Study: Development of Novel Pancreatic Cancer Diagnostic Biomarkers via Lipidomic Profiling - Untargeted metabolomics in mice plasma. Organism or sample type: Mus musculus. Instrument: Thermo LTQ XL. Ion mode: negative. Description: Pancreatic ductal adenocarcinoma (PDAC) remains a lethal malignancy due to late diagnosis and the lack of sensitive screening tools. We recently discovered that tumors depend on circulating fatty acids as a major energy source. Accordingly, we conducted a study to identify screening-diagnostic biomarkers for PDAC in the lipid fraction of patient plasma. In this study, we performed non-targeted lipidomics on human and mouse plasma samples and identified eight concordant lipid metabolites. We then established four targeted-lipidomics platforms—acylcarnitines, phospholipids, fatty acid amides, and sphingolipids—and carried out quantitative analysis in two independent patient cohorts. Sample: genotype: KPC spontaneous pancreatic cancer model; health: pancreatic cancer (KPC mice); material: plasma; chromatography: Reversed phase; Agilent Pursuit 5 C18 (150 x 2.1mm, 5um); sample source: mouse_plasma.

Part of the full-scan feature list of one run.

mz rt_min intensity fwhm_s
554.3 3.75 1.2e5 6
279.2 3.76 4.1e5 5
476.3 3.77 9.7e5 4
249.1 3.77 1.5e5 4
113.0 3.77 8.7e4 3
270.2 3.77 9.1e4 3
405.2 3.77 8.9e4 2
612.3 3.79 4.6e5 4
361.2 3.79 2.0e5 4
292.1 3.79 1.3e5 3
588.3 3.81 8.5e5 5
524.3 3.82 4.2e5 4
285.2 3.83 1.1e5 23
115.3 3.83 8.9e4 4
500.3 3.84 5.8e5 4
564.3 3.87 3.0e6 5
419.2 3.87 3.9e5 4
504.3 3.87 2.5e5 5
476.3 3.87 1.1e6 4
284.2 3.87 3.7e5 4
240.2 3.87 2.2e5 4
554.3 3.87 1.3e5 6
615.3 3.88 1.6e5 4
415.2 3.90 1.5e5 7
215.0 3.91 9.7e4 52
591.3 3.91 7.9e4 2
333.2 3.95 2.0e5 3
379.2 3.95 9.9e4 2
614.3 3.96 8.6e4 2
257.2 3.96 6.9e4 4
113.0 3.97 1.6e5 7
363.2 3.99 1.0e5 4
566.3 4.02 7.2e5 4
590.3 4.02 2.9e5 4
319.2 4.02 7.5e4 2
250.1 4.04 8.2e4 5
335.2 4.06 7.6e5 4
540.3 4.07 4.8e6 6
480.3 4.07 4.2e5 6
376.3 4.07 1.2e5 4
511.3 4.07 1.1e5 3
255.2 4.08 3.3e5 5
452.3 4.09 2.2e6 4
377.3 4.09 5.4e5 5
530.3 4.09 1.7e5 7
417.2 4.10 2.7e5 5
433.3 4.10 1.8e5 3
299.3 4.11 3.5e5 5
285.2 4.11 2.4e5 6
298.2 4.11 1.5e5 2
341.3 4.12 1.2e5 2
556.3 4.15 1.1e5 3
566.3 4.16 2.2e6 5
506.3 4.16 1.5e5 3
173.0 4.16 1.9e5 13
478.3 4.17 9.1e5 4
281.2 4.17 1.5e5 3
467.3 4.19 2.5e5 6
271.2 4.21 4.1e5 4
465.3 4.22 5.3e6 8
377.3 4.23 3.1e5 4
736.5 4.23 1.1e5 3
433.3 4.24 6.8e5 4
298.2 4.24 6.6e5 4
533.3 4.24 1.4e5 5
493.4 4.26 1.4e5 5
349.2 4.28 2.0e5 3
479.3 4.28 1.6e5 10
173.0 4.30 1.1e5 6
592.4 4.31 9.5e4 2
447.3 4.32 1.9e6 4
312.3 4.32 1.9e6 4
268.2 4.32 9.0e5 4
554.3 4.32 2.3e5 5
390.2 4.32 1.1e5 3
526.3 4.36 1.3e5 3
327.3 4.40 3.7e5 11
313.3 4.40 3.6e5 13
169.0 4.40 1.2e5 20
395.2 4.40 9.9e4 2
339.3 4.40 9.4e4 3
325.3 4.40 8.9e4 4
327.2 4.41 1.6e6 3
745.6 4.41 2.2e5 6
353.3 4.41 8.3e4 3
191.0 4.42 2.5e5 4
669.6 4.44 3.2e5 9
303.2 4.45 4.7e5 4
659.5 4.45 1.9e5 6
349.3 4.47 8.5e5 3
113.0 4.47 2.9e5 16
351.3 4.47 2.6e5 2
363.2 4.48 2.0e6 2
347.2 4.50 1.1e6 4
299.3 4.51 3.8e5 4
341.3 4.51 3.5e5 11
363.2 4.52 5.8e6 3
279.2 4.52 1.0e6 4
389.2 4.53 2.8e5 4
326.3 4.54 5.0e5 4
461.3 4.54 4.4e5 4
405.3 4.54 3.5e5 3
282.2 4.54 2.6e5 4
283.3 4.54 2.3e5 3
480.3 4.55 1.5e6 3
568.4 4.55 1.5e6 8
374.2 4.55 6.5e5 8
389.3 4.57 2.4e5 4
205.0 4.59 7.4e4 2
173.0 4.60 2.0e5 7
215.0 4.60 6.5e4 3
465.3 4.61 1.4e5 5
594.4 4.63 1.4e5 4
330.2 4.64 3.0e5 3
313.3 4.65 1.3e5 8
169.0 4.66 9.7e4 8
329.2 4.67 1.3e5 3
326.3 4.68 2.8e6 4
461.3 4.68 2.8e6 4
299.3 4.70 2.7e5 5
113.0 4.74 3.1e5 5
459.3 4.75 2.6e5 3
377.3 4.75 7.6e5 4
475.3 4.77 1.5e7 4
340.3 4.77 1.2e7 4
296.3 4.77 5.6e6 4
255.2 4.77 5.1e5 4
431.3 4.77 2.8e5 3
365.2 4.77 2.8e5 3
339.2 4.77 2.7e5 2
327.3 4.77 2.4e5 19
146.0 4.82 3.4e5 7
857.5 4.83 1.4e6 5
465.3 4.84 1.7e6 5
281.2 4.84 2.8e5 2
833.5 4.85 6.7e5 5
115.3 4.85 5.9e5 5
883.5 4.85 5.8e5 5
77.2 4.85 4.2e5 5
93.4 4.85 3.9e5 5
115.4 4.85 3.4e5 5
115.3 4.85 3.4e5 8
77.2 4.85 3.2e5 4
106.1 4.85 3.2e5 4
77.2 4.85 3.1e5 5
341.3 4.91 3.3e5 15
355.3 4.92 2.9e5 21
369.3 4.92 2.8e5 14
383.3 4.93 2.3e5 5
391.3 4.98 1.2e7 4
375.3 4.98 1.2e6 4
411.3 4.98 1.1e6 4
309.2 4.98 3.8e5 4
413.3 4.98 3.6e5 4
377.3 4.99 1.9e6 5
427.3 4.99 1.0e6 3
379.3 4.99 6.3e5 5
429.2 4.99 3.5e5 3
489.3 5.02 1.3e6 4
354.3 5.02 8.6e5 4
310.3 5.02 4.2e5 5
402.3 5.04 3.6e5 5
146.0 5.04 1.7e5 9
551.4 5.05 2.5e5 3
421.3 5.06 2.8e5 3
873.5 5.06 2.2e5 5
417.3 5.07 4.8e5 3
849.5 5.11 2.0e5 6
899.5 5.11 1.2e5 2
93.4 5.12 1.8e5 7
885.5 5.15 1.4e6 9
146.0 5.15 2.3e5 5
77.2 5.16 1.9e5 7
115.3 5.17 3.3e5 6
466.3 5.17 2.2e5 9
887.5 5.17 2.2e5 8
77.2 5.17 2.0e5 7
489.3 5.18 1.5e6 5
354.3 5.18 1.1e6 5
861.5 5.20 2.4e5 6
881.5 5.20 2.6e5 3
106.1 5.23 2.0e5 12
503.3 5.28 9.8e6 5
368.3 5.28 7.1e6 5
324.3 5.28 3.0e6 5
857.5 5.33 3.0e5 7
402.3 5.33 2.0e5 2
115.3 5.33 4.2e5 13
146.0 5.33 3.3e5 7
337.3 5.33 1.6e5 9
465.3 5.35 9.3e5 5
833.5 5.35 3.2e5 5
887.6 5.35 2.9e5 6
883.5 5.35 2.8e5 4
77.2 5.35 2.8e5 24
93.4 5.35 2.7e5 18
77.2 5.35 2.3e5 10
77.2 5.35 2.1e5 23
146.0 5.36 3.6e5 2
115.3 5.36 3.5e5 4
353.3 5.37 2.3e5 3
106.1 5.37 2.2e5 11
393.3 5.37 3.4e5 2
383.3 5.37 2.7e5 8
397.4 5.37 2.4e5 7
355.3 5.37 2.2e5 8
338.3 5.43 1.8e5 3
901.5 5.44 4.3e5 4
473.3 5.44 1.8e5 2
146.0 5.45 3.0e5 11
93.4 5.45 2.3e5 6
503.3 5.50 9.2e5 3
368.3 5.50 5.5e5 4
457.3 5.50 4.7e5 4
877.5 5.50 3.2e5 4
459.3 5.50 2.2e5 3
419.3 5.50 1.2e7 4
455.3 5.50 1.3e6 5
403.3 5.50 1.1e6 5
337.3 5.50 4.9e5 5
440.3 5.50 3.4e5 5
324.3 5.50 2.5e5 4
439.3 5.53 1.3e6 5
441.3 5.53 4.5e5 5
579.4 5.55 4.6e5 5
352.3 5.55 2.7e5 5
487.3 5.55 2.7e5 5
386.3 5.58 1.1e5 2
449.3 5.60 5.0e5 4
115.3 5.61 1.7e5 16
397.4 5.61 1.1e5 35
77.2 5.62 1.1e5 11
411.4 5.62 1.0e5 33
481.3 5.63 2.7e5 5
445.3 5.64 2.3e6 5
369.3 5.64 1.2e5 10
909.6 5.66 1.3e5 8
383.4 5.68 1.3e5 27
433.3 5.69 2.6e5 5
402.3 5.69 1.5e5 4
215.0 5.69 1.0e5 50
146.0 5.71 1.2e5 5
115.3 5.71 9.6e4 10
469.3 5.71 7.3e4 3
885.6 5.72 3.0e5 7
146.0 5.74 1.5e5 11
93.4 5.74 1.1e5 18
425.4 5.74 8.4e4 11
419.3 5.75 1.7e5 5
169.0 5.75 1.2e5 75
352.3 5.78 1.2e6 5
487.3 5.78 7.4e5 5
338.3 5.80 1.1e6 4
473.3 5.80 6.5e5 5
861.6 5.80 1.5e5 7
77.2 5.80 9.6e4 24
115.3 5.81 1.5e5 14
531.4 5.83 1.5e5 5
396.3 5.83 1.4e5 4
324.3 5.83 9.9e4 3
425.4 5.83 8.1e4 20
355.3 5.89 4.6e4 3
139.0 5.90 5.5e4 14
313.3 5.90 5.3e4 11
369.3 5.90 5.3e4 4
299.3 5.90 5.0e4 12
285.2 5.91 5.4e4 18
398.3 5.94 1.9e5 5
729.6 5.94 1.8e5 6
778.6 5.94 1.2e5 5
533.3 5.94 9.7e4 4
719.6 5.95 2.1e5 6
699.6 5.98 1.0e5 5
709.6 5.98 4.9e4 3
366.3 6.04 2.4e5 6
501.3 6.04 1.8e5 6
863.6 6.04 5.1e4 3
115.3 6.05 8.5e4 2
370.3 6.05 7.4e4 4
643.6 6.09 2.3e5 5
653.6 6.09 2.1e5 6
467.3 6.09 7.1e4 13
113.0 6.10 1.5e5 27
257.2 6.10 5.5e4 15
243.2 6.10 4.4e4 5
115.3 6.11 9.5e4 15
447.3 6.14 9.6e4 4
607.4 6.14 7.3e4 4
380.4 6.15 7.4e5 5
515.4 6.15 4.9e5 5
398.3 6.15 4.7e5 5
533.3 6.15 2.4e5 5
745.5 6.18 8.5e4 6
414.3 6.19 3.1e5 4
549.3 6.19 1.6e5 5
370.3 6.19 1.1e5 4
115.3 6.27 3.6e4 7
299.3 6.27 3.5e4 9
366.3 6.27 3.3e5 5
501.3 6.27 2.8e5 5
173.1 6.27 4.4e4 10
243.2 6.28 3.4e4 10
229.2 6.31 3.9e4 11
271.2 6.31 3.5e4 10
760.6 6.32 5.2e4 3
824.5 6.35 3.2e4 3
106.1 6.38 3.1e4 6
77.2 6.40 3.8e4 20
380.4 6.43 1.5e6 6
515.4 6.43 9.5e5 6
336.4 6.45 4.1e4 4
600.5 6.46 5.8e4 6
800.5 6.47 6.7e4 7
744.6 6.49 1.6e5 7
250.1 6.54 7.7e4 62
850.6 6.54 2.9e4 5
173.0 6.58 2.6e5 35
115.3 6.58 4.9e4 14
257.2 6.58 2.7e4 7
229.1 6.58 2.4e4 9
285.2 6.58 2.4e4 6
271.2 6.58 2.3e4 3
138.0 6.59 3.0e4 13
239.1 6.59 2.9e4 45
243.2 6.59 2.7e4 5
201.0 6.59 2.6e4 10
299.3 6.59 2.5e4 6
826.6 6.63 6.4e4 7
207.0 6.64 3.2e4 10
423.3 6.67 5.5e4 6
827.6 6.67 3.7e4 5
449.3 6.67 2.6e4 3
193.0 6.71 3.7e4 19
160.9 6.71 3.5e4 17
449.3 6.71 3.4e4 4
411.4 6.71 2.6e4 5
257.2 6.72 2.4e4 4
271.2 6.72 2.4e4 8
243.2 6.72 2.3e4 5
299.3 6.72 2.3e4 5
659.5 6.73 2.9e4 4
285.2 6.73 2.2e4 6
747.6 6.74 1.4e5 5
115.3 6.74 4.1e4 12
425.4 6.74 2.4e4 11
106.1 6.74 2.1e4 5
171.0 6.78 1.8e4 3
103.0 6.84 2.0e5 17
187.0 6.84 1.2e5 14
175.0 6.84 9.4e4 13
850.6 6.84 5.6e4 7
111.0 6.84 5.4e4 7
513.3 6.84 5.1e4 5
207.0 6.84 3.5e4 13
138.0 6.84 3.0e4 24
539.3 6.84 2.9e4 3
153.0 6.84 2.6e4 17
762.5 6.88 1.0e5 6
327.2 6.88 1.7e4 3
356.3 6.94 4.0e4 5
582.5 6.95 1.7e5 5
115.3 6.95 2.6e4 8
826.6 6.96 6.2e4 8
303.2 7.00 1.4e4 7
738.5 7.01 5.3e4 6
802.6 7.09 8.3e4 10
764.5 7.12 2.4e4 6
714.5 7.16 5.9e4 6
279.2 7.16 1.4e4 4
285.2 7.16 1.2e4 7
229.0 7.21 1.7e4 16
828.6 7.25 6.5e4 6
187.0 7.26 1.4e5 4
175.0 7.26 1.3e5 5
207.0 7.26 5.5e4 3
173.0 7.29 4.5e5 6
584.5 7.29 9.0e4 3
160.9 7.29 8.6e4 3
193.0 7.29 7.7e4 3
138.0 7.29 5.9e4 3
111.0 7.29 5.4e4 4
746.5 7.32 2.6e5 8
740.5 7.33 1.5e5 4
521.3 7.34 1.4e5 4
341.3 7.34 1.0e5 3
495.3 7.34 6.7e5 7
113.0 7.34 1.9e5 4
411.4 7.34 1.5e5 5
327.3 7.34 1.3e5 5
257.2 7.34 1.2e5 5
772.5 7.35 2.4e5 5
313.3 7.35 1.4e5 5
285.2 7.35 1.4e5 5
469.3 7.38 9.4e5 6
722.5 7.39 3.5e6 5
303.2 7.39 4.4e5 7
146.0 7.39 3.4e5 6
93.4 7.39 2.7e5 3
115.3 7.39 2.6e5 8
77.2 7.39 2.3e5 3
